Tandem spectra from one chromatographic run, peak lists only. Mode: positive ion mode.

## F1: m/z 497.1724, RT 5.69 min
moz: [105.0338, 129.0500, 149.0589, 157.0797, 163.0737, 197.0086, 233.0755, 234.0788, 261.1060, 277.0650, 278.0695, 305.0965, 317.0945, 375.1357, 376.1403, 381.0894, 382.0930, 494.2674, 497.1722]
y: [1, 5, 1, 1, 1, 1, 16, 3, 6, 14, 2, 1, 1, 5, 1, 18, 5, 1, 100]

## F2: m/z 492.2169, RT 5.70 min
moz: [105.0320, 129.0526, 149.0206, 149.0585, 150.0605, 163.0737, 179.0666, 193.0469, 193.0811, 215.0195, 233.0752, 261.1073, 277.0634, 375.1336, 381.0900]
y: [27, 8, 31, 100, 11, 55, 9, 6, 10, 7, 47, 8, 30, 15, 38]

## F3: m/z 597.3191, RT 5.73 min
moz: [125.0939, 135.1150, 153.0944, 171.1010, 183.0945, 189.1109, 209.1162, 211.0901, 227.1238, 281.1325, 319.1500, 337.1057, 369.1897, 387.2369, 407.0512, 408.0639, 409.2110, 410.2228, 413.2134, 437.2058, 595.3344, 597.3173]
y: [4, 2, 4, 3, 3, 4, 2, 6, 8, 2, 4, 3, 3, 4, 3, 2, 23, 5, 3, 13, 20, 100]

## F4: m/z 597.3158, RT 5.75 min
moz: [189.1097, 211.0916, 227.1263, 228.1276, 351.2029, 353.1970, 365.1364, 371.2034, 389.1657, 407.0547, 409.1490, 409.2155, 410.2125, 437.2105, 594.3260, 595.3353, 597.3176]
y: [9, 13, 18, 5, 5, 5, 5, 11, 5, 11, 6, 14, 5, 7, 9, 43, 100]

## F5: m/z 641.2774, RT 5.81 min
moz: [125.0954, 227.1234, 228.1273, 245.0672, 263.0765, 283.1487, 301.0875, 331.1844, 337.1014, 397.1473, 415.1559, 453.1739, 454.1775, 469.2293, 471.1808, 472.1930, 473.1894, 638.3749, 639.3173, 639.3710, 641.2744]
y: [6, 57, 5, 7, 24, 5, 15, 5, 9, 10, 12, 100, 21, 5, 31, 5, 6, 7, 10, 8, 85]

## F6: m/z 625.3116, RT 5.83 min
moz: [393.9662, 455.9808, 475.9857, 477.9819, 539.9985, 558.0071, 622.0205, 623.0234, 625.3112]
y: [2, 2, 2, 4, 11, 4, 100, 26, 6]

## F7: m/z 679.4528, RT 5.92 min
moz: [243.0943, 335.2162, 336.2222, 337.0999, 338.1051, 351.1623, 363.1126, 363.2073, 364.1221, 365.1316, 365.2224, 366.1345, 367.1501, 367.2039, 369.1853, 371.2063, 381.1253, 383.1696, 385.1619, 677.3721, 677.4387, 679.4528]
y: [1, 3, 1, 23, 5, 2, 6, 1, 2, 55, 2, 18, 3, 2, 3, 1, 2, 1, 2, 2, 4, 100]

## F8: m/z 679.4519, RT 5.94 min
moz: [133.0863, 163.0754, 243.0907, 285.0686, 335.2163, 336.2179, 337.0999, 338.1058, 349.1399, 363.1136, 365.1314, 365.1932, 366.1353, 367.1426, 367.2046, 369.1861, 371.2017, 387.1926, 677.3461, 677.4294, 679.4520]
y: [2, 1, 1, 1, 2, 1, 26, 5, 1, 5, 58, 1, 16, 2, 4, 2, 2, 1, 2, 5, 100]

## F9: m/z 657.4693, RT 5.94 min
moz: [117.0891, 125.0916, 189.1085, 227.1241, 228.1297, 337.0993, 338.1017, 339.1046, 340.1078, 341.1295, 341.1886, 342.1924, 343.1207, 343.1846, 345.1660, 347.1789, 369.1681, 415.2361, 451.2455, 469.2339, 621.3130]
y: [8, 8, 8, 16, 5, 42, 26, 31, 16, 9, 100, 18, 5, 7, 7, 8, 5, 6, 4, 9, 5]

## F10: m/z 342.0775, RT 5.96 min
moz: [77.0388, 95.0484, 105.0329, 106.0360, 149.0577, 150.0605, 150.9818, 163.0728, 168.9915, 176.9972, 194.9720, 195.0071, 212.9812, 220.9874, 230.9913, 232.9937, 238.9956, 240.0008, 257.0070, 265.0060, 267.0081, 283.0220]
y: [3, 3, 100, 8, 74, 7, 21, 10, 10, 6, 7, 12, 18, 4, 7, 3, 21, 3, 5, 6, 3, 22]

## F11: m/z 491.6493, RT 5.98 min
moz: [105.0327, 106.0359, 149.0578, 150.0609, 178.9991, 197.0094, 215.0197, 267.0503, 273.0735, 285.0605, 334.0915, 335.0941, 336.0896, 345.0599, 371.0753, 372.0794, 389.0853, 475.1004, 476.1043]
y: [27, 2, 50, 5, 3, 6, 9, 5, 3, 8, 100, 12, 2, 3, 12, 2, 9, 28, 8]

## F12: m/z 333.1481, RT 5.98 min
moz: [105.0327, 106.0360, 149.0577, 150.0612, 178.9991, 197.0094, 215.0195]
y: [27, 3, 100, 11, 2, 4, 6]

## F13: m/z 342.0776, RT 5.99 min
moz: [77.0393, 95.0495, 105.0331, 106.0362, 132.9721, 149.0577, 150.0605, 150.9818, 163.0727, 168.9916, 176.9975, 194.9733, 195.0069, 212.9822, 214.9816, 220.9868, 230.9928, 238.9978, 239.9980, 257.0055, 265.0062, 283.0225]
y: [3, 5, 100, 7, 2, 78, 7, 19, 6, 10, 5, 5, 11, 19, 3, 5, 7, 23, 3, 3, 7, 31]

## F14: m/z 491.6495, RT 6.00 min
moz: [105.0329, 106.0361, 149.0580, 150.0612, 178.9993, 197.0100, 215.0199, 267.0504, 273.0728, 285.0605, 334.0917, 335.0947, 336.0887, 345.0601, 371.0753, 372.0803, 389.0863, 475.1008, 476.1039]
y: [29, 2, 53, 5, 3, 6, 9, 6, 2, 8, 100, 13, 2, 3, 12, 3, 8, 28, 8]

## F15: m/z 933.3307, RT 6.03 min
moz: [469.0416, 619.2174, 620.2203, 621.2187, 622.2211, 637.2267, 638.2312]
y: [8, 100, 37, 12, 2, 11, 4]

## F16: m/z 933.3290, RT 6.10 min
moz: [373.2209, 469.0409, 619.2167, 620.2200, 621.2191, 622.2189, 637.2271, 638.2292, 669.3215]
y: [3, 9, 100, 34, 11, 2, 10, 4, 4]

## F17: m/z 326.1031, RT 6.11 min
moz: [105.0323, 106.0365, 149.0583, 150.0609, 181.0328, 199.0418, 200.0452, 201.0399, 225.0558, 303.0670]
y: [71, 8, 100, 12, 12, 24, 6, 5, 15, 12]

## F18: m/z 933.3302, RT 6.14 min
moz: [373.2212, 469.0401, 619.2163, 620.2194, 621.2192, 622.2179, 637.2259, 638.2289, 669.3232]
y: [2, 6, 100, 33, 9, 3, 11, 4, 3]

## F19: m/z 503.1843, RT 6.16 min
moz: [105.0325, 149.0573, 150.0612, 193.0829, 282.0797]
y: [13, 100, 10, 5, 4]

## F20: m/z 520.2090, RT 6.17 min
moz: [105.0328, 149.0574, 150.0609, 184.0692, 193.0837, 333.0922, 337.1247, 517.3754]
y: [9, 100, 11, 7, 7, 3, 3, 3]

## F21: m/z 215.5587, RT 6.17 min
moz: [77.0376, 95.0522, 105.0329, 122.0324, 160.9895, 178.9989, 197.0094]
y: [17, 8, 71, 7, 36, 45, 100]

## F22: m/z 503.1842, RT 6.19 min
moz: [99.0430, 105.0330, 149.0572, 150.0606, 163.0723, 193.0837, 282.0800, 337.1230, 501.3215]
y: [4, 13, 100, 9, 2, 4, 10, 2, 3]

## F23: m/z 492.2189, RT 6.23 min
moz: [105.0324, 149.0576, 150.0626, 160.9897, 197.0089, 215.0188, 261.1035, 267.0477, 285.0592, 326.1570, 334.0906, 335.0966, 345.0585, 355.2080, 371.0737, 372.0774, 373.2250, 389.0859, 475.1026, 489.2712, 489.3275, 490.3357]
y: [36, 55, 5, 4, 9, 6, 8, 4, 7, 7, 100, 10, 4, 10, 12, 4, 6, 11, 30, 5, 11, 8]

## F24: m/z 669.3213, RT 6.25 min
moz: [163.0725, 229.0695, 233.0736, 247.0801, 337.0995, 338.1012, 339.1008, 339.2462, 353.0851, 353.1970, 355.2095, 356.2154, 371.2052, 373.2206, 374.2240, 375.2192, 389.2083, 391.2296, 392.2375, 525.1783, 667.3005, 669.3190]
y: [3, 3, 6, 4, 100, 19, 3, 3, 6, 6, 12, 6, 15, 59, 9, 3, 4, 17, 5, 3, 5, 11]

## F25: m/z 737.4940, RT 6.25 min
moz: [337.1008, 417.0687, 420.2733, 421.1746, 423.1901, 554.2460, 674.2903, 675.2918, 734.3091, 734.4251, 735.3175, 735.4117, 737.4916]
y: [3, 1, 1, 1, 1, 1, 3, 2, 4, 2, 4, 2, 100]

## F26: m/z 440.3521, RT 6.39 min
moz: [89.0591, 133.0850, 149.0588, 180.9867, 215.0196, 283.1716, 285.0637, 371.0749]
y: [42, 100, 90, 83, 40, 29, 37, 33]

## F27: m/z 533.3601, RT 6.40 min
moz: [105.0329, 113.0591, 149.0578, 150.0606, 193.0846, 351.1384, 531.3596, 533.3594]
y: [6, 3, 85, 6, 11, 3, 6, 100]

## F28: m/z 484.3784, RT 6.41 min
moz: [85.1003, 89.0589, 133.0839, 177.1027, 215.0189, 253.1363, 327.1966, 401.2991, 419.3094, 420.3141, 429.2888, 447.2948]
y: [45, 87, 68, 46, 100, 67, 75, 49, 77, 47, 97, 63]

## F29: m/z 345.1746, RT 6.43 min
moz: [105.0324, 119.0473, 136.9212, 149.0584, 163.0727, 164.0752, 172.9406, 190.9530, 215.0396, 233.0529, 289.1143, 345.1752]
y: [70, 10, 5, 11, 66, 9, 5, 5, 8, 10, 36, 100]

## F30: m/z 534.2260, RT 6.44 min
moz: [105.0320, 113.0590, 149.0574, 150.0598, 193.0836, 347.1020, 351.1399, 531.3590, 532.3550]
y: [11, 4, 100, 10, 9, 3, 5, 8, 2]

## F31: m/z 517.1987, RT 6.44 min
moz: [105.0320, 113.0586, 149.0574, 150.0614, 193.0814, 233.0721, 351.1377, 515.3613]
y: [13, 3, 100, 11, 5, 3, 2, 5]

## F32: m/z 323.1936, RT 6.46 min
moz: [105.0336, 109.0039, 136.9976, 138.0041, 155.0085, 211.0681, 215.0215, 223.0721]
y: [2, 12, 100, 2, 14, 5, 2, 4]

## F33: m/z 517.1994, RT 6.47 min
moz: [105.0328, 113.0574, 149.0577, 150.0594, 193.0814, 233.0753, 351.1357, 515.2886, 515.3605]
y: [14, 3, 100, 10, 6, 4, 2, 3, 7]

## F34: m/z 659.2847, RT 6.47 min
moz: [89.0589, 133.0837, 149.0583, 289.1129, 337.0997, 338.1039, 345.1753, 346.1781, 347.1522, 351.1138]
y: [2, 3, 2, 8, 39, 9, 100, 16, 7, 3]

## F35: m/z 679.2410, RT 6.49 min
moz: [149.0565, 337.1003, 338.1039, 339.1014, 365.1296, 366.1352, 367.1344]
y: [2, 58, 11, 2, 100, 24, 4]

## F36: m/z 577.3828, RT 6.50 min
moz: [261.1048, 262.1050, 265.1366, 267.1546, 337.0999, 338.1018, 339.1034, 365.1316, 575.3350, 575.4012, 577.3837]
y: [44, 3, 3, 2, 100, 17, 4, 7, 3, 2, 59]

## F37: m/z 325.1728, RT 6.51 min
moz: [98.9841, 105.0319, 109.0041, 110.9815, 136.9969, 138.0018, 138.9761, 155.0101, 156.9869, 167.0819, 178.9967, 195.0772, 211.0721, 213.0517, 215.0183, 223.0696]
y: [20, 3, 12, 10, 100, 4, 33, 20, 39, 3, 3, 9, 4, 5, 5, 5]

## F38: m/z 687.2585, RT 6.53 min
moz: [95.0481, 105.0387, 133.0857, 189.1124, 233.0463, 289.1136, 291.0925, 297.1249, 335.1844, 337.0950, 338.1115, 345.1058, 345.1743, 346.1784, 347.1557, 348.1588, 365.1310, 366.1347, 417.1703, 447.6794, 507.1968, 685.4257]
y: [4, 3, 4, 4, 3, 3, 9, 4, 6, 3, 4, 4, 100, 23, 38, 8, 38, 9, 4, 4, 5, 5]

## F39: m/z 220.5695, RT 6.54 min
moz: [77.0389, 95.0481, 105.0328, 106.0370, 150.9822, 160.9900, 168.9915, 178.9990, 197.0090, 198.0102, 212.9797, 215.0201, 216.0290]
y: [6, 10, 73, 6, 30, 10, 9, 26, 68, 6, 6, 100, 5]

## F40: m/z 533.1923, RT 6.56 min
moz: [105.0325, 106.0364, 163.0726, 164.0755, 178.9987, 197.0100, 215.0193, 301.1024, 313.0909, 341.0654, 359.0753, 362.1218, 363.1244, 364.1164, 399.1049, 400.1088, 503.1296, 504.1324, 505.1352, 521.1412, 522.1407, 531.3553]
y: [75, 8, 65, 8, 5, 8, 13, 3, 3, 3, 6, 86, 10, 3, 10, 3, 100, 34, 7, 14, 4, 5]

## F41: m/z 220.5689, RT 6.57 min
moz: [56.9668, 77.0401, 95.0476, 105.0346, 116.9990, 132.9727, 149.9846, 150.9819, 160.9874, 164.9956, 168.9912, 178.9998, 197.0087, 215.0191, 216.0211]
y: [6, 6, 11, 79, 5, 9, 5, 34, 30, 5, 14, 34, 100, 76, 9]

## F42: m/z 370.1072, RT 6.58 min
moz: [77.0378, 105.0325, 150.9827, 163.0738, 168.9936, 181.0014, 209.0240, 253.0123, 262.9895, 357.0332]
y: [6, 100, 6, 53, 5, 6, 10, 22, 11, 13]

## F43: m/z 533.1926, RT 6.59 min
moz: [105.0325, 106.0355, 149.0564, 163.0728, 164.0748, 179.0001, 197.0096, 215.0193, 301.1053, 341.0630, 359.0709, 362.1210, 363.1239, 399.1071, 400.1066, 503.1291, 504.1320, 505.1379, 521.1393, 522.1367, 531.3564]
y: [67, 5, 4, 54, 6, 4, 8, 12, 3, 4, 2, 67, 10, 11, 2, 100, 27, 4, 11, 3, 13]

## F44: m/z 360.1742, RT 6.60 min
moz: [105.0323, 106.0354, 163.0727, 164.0745, 178.9973, 197.0092, 215.0194, 357.2532, 358.2593]
y: [91, 7, 100, 12, 5, 10, 14, 2, 4]

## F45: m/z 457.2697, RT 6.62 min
moz: [105.0330, 149.0582, 163.0723, 197.0070, 215.0204, 291.1558, 313.1582, 454.1846, 457.2691]
y: [2, 1, 1, 1, 1, 1, 1, 1, 100]

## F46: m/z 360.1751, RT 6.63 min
moz: [95.0496, 105.0325, 106.0376, 163.0728, 164.0759, 178.9955, 197.0079, 215.0194, 307.1669, 358.2572]
y: [3, 80, 4, 100, 6, 3, 7, 8, 2, 2]

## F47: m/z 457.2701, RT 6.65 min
moz: [105.0401, 149.0576, 163.0732, 285.0612, 313.1566, 454.1855, 455.1867, 457.2698]
y: [1, 1, 1, 1, 2, 4, 2, 100]

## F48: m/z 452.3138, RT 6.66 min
moz: [89.0607, 101.0944, 105.0338, 111.0415, 145.1212, 149.0559, 155.0663, 157.0775, 163.0265, 163.0717, 163.1289, 197.0097, 215.0183, 217.1035, 255.1583, 261.1270, 295.0664, 311.0356, 317.1895, 331.1496]
y: [19, 18, 66, 17, 15, 43, 100, 12, 17, 17, 30, 14, 19, 29, 19, 13, 66, 19, 19, 23]

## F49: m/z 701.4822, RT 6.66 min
moz: [163.0725, 359.2253, 359.7242, 365.0698, 365.1298, 698.4015, 698.9069, 699.4081, 701.4824]
y: [10, 4, 2, 2, 75, 6, 4, 3, 100]

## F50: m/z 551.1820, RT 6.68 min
moz: [105.0320, 149.0573, 150.0612, 193.0828, 548.3747]
y: [9, 100, 10, 7, 4]

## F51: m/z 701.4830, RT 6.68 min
moz: [163.0724, 164.0759, 365.1295, 701.4835]
y: [19, 2, 100, 13]

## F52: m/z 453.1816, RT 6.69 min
moz: [105.0320, 145.1188, 149.0599, 155.0656, 157.0814, 163.0731, 163.1299, 197.0090, 215.0222, 217.1035, 285.0816, 317.1866, 331.1441, 332.1472, 453.1808]
y: [3, 2, 3, 5, 2, 6, 4, 2, 2, 2, 3, 2, 17, 3, 100]

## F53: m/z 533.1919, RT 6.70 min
moz: [105.0322, 106.0357, 163.0727, 164.0759, 178.9989, 197.0087, 209.0613, 215.0188, 295.0800, 301.1038, 341.0656, 359.0747, 362.1212, 363.1235, 381.0948, 399.1051, 400.1086, 503.1294, 504.1329, 505.1340, 521.1389, 522.1428]
y: [77, 6, 86, 11, 5, 8, 4, 12, 4, 32, 4, 5, 100, 14, 13, 44, 10, 93, 27, 6, 34, 10]

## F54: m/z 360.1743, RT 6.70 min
moz: [105.0323, 106.0358, 163.0726, 164.0756, 178.9985, 197.0084, 215.0189]
y: [81, 7, 100, 9, 5, 7, 11]

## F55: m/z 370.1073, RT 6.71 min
moz: [77.0390, 95.0479, 105.0322, 106.0361, 163.0724, 164.0765, 209.0224, 212.9843, 235.0029, 253.0105, 311.0560, 317.0033, 357.0387]
y: [2, 3, 100, 8, 45, 4, 4, 2, 2, 10, 2, 2, 2]

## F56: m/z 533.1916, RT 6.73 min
moz: [105.0324, 106.0356, 149.0570, 163.0727, 164.0758, 178.9988, 197.0090, 215.0187, 240.0869, 301.1036, 341.0642, 359.0739, 362.1216, 363.1236, 381.0948, 399.1046, 400.1088, 503.1298, 504.1329, 505.1342, 521.1392, 522.1426]
y: [84, 7, 4, 100, 11, 5, 10, 13, 5, 33, 5, 4, 94, 12, 16, 59, 14, 90, 30, 6, 34, 10]

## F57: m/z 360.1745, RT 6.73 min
moz: [105.0325, 106.0355, 160.9886, 163.0727, 164.0759, 178.9988, 197.0087, 215.0193]
y: [91, 6, 2, 100, 9, 5, 8, 13]

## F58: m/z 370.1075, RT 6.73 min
moz: [77.0388, 95.0484, 105.0325, 106.0367, 150.9813, 163.0724, 164.0761, 209.0206, 212.9791, 253.0107, 293.0271, 311.0550, 317.0052, 357.0355]
y: [3, 4, 100, 10, 3, 44, 4, 3, 3, 9, 2, 3, 2, 2]

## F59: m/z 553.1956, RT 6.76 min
moz: [105.0315, 106.0484, 149.0571, 150.0594, 163.0725, 193.0826, 333.0890, 334.0902, 431.1598, 432.1637, 553.1951]
y: [10, 4, 95, 9, 6, 8, 21, 4, 12, 4, 100]

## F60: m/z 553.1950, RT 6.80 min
moz: [105.0317, 106.0485, 125.0931, 133.0825, 149.0567, 150.0594, 163.0743, 193.0805, 228.1306, 333.0869, 334.0908, 362.1185, 365.1284, 414.0638, 431.1602, 432.1570, 550.3083, 553.1938]
y: [11, 3, 2, 2, 27, 3, 5, 1, 2, 17, 3, 2, 2, 2, 14, 2, 2, 100]

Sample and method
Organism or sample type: Homo sapiens
Mass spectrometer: maXis
Preparation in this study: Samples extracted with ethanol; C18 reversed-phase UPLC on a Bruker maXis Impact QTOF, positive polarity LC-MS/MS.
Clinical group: healthy late preterm infant
Material: skin swab
Method: C18 RP-UPLC maXis Impact positive mode
Keywords: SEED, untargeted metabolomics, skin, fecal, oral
